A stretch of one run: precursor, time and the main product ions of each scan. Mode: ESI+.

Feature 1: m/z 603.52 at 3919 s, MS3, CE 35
strong (>30%): 177.2812 247.2207 265.3730 287.6322 529.5401 557.9330
medium (5-30%): 215.2084 223.2613 261.3402 303.5247 321.7924

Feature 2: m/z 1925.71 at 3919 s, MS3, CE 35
strong (>30%): 1870.8655 1906.4307
medium (5-30%): 1762.2388 1843.0808 1855.6562 1863.8311 1882.6885 1887.8801 1895.4675 1901.9309 1902.9038 1909.9194 1912.3352
weak (<5%): 1841.5793 1898.8181

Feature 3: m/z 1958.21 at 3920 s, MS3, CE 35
strong (>30%): 1886.1270 1907.1880 1948.7131
medium (5-30%): 1837.3369 1860.4224 1898.1326 1900.4463 1905.0349 1919.5667 1922.6067 1926.0825 1932.0974 1937.9492 1953.3594 1954.3015 1956.1245
weak (<5%): 1848.6575 1930.9563 1946.5461 1947.3674

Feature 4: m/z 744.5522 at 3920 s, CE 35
strong (>30%): 603.5538

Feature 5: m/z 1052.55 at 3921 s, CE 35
strong (>30%): 735.4571 806.4744 887.3560
medium (5-30%): 491.3097 534.3949 562.7292 788.5786 859.3286 948.0577 963.6483 971.8744 972.8629 984.1027 1013.5596 1035.8971 1036.9719
weak (<5%): 309.1210 410.3046 643.6974 711.5034 717.5221 1016.2231

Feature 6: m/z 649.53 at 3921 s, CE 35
strong (>30%): 526.8382 562.3730 631.6175
medium (5-30%): 314.7695 417.1740 435.1472 541.4219 547.1426 632.3553

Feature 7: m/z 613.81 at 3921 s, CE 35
strong (>30%): 313.3820 341.1733 384.3110 427.3982 467.8450 509.0377 517.3694 519.2973 530.4173 539.0456 573.2513 577.1110 585.1163 592.5219 596.2208 597.4769
medium (5-30%): 247.2449 321.9803 411.6619 426.0167 557.6312 594.8643

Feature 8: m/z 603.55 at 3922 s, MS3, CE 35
strong (>30%): 265.3199
medium (5-30%): 247.3435 314.2397 321.1405 493.5999 511.6852 529.4369

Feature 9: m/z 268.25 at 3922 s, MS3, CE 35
strong (>30%): 212.1424
medium (5-30%): 252.1107

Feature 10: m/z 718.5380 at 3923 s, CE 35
strong (>30%): 577.6151 578.6328

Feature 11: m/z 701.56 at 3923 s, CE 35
strong (>30%): 337.3919 364.3785 365.3151
medium (5-30%): 266.0407 267.1075 338.3620 391.6722 456.4210 595.1972 617.1769 621.5103 624.6490 634.2178 649.0568 682.6434 683.6065 684.3973
weak (<5%): 570.7538 663.2526 664.4604 669.4866 678.4295

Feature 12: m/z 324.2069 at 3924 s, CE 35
strong (>30%): 268.2435

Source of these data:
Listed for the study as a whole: food metagenome, blank sample
Instrument: LTQ-FT (Thermo Fisher Scientific)
Sample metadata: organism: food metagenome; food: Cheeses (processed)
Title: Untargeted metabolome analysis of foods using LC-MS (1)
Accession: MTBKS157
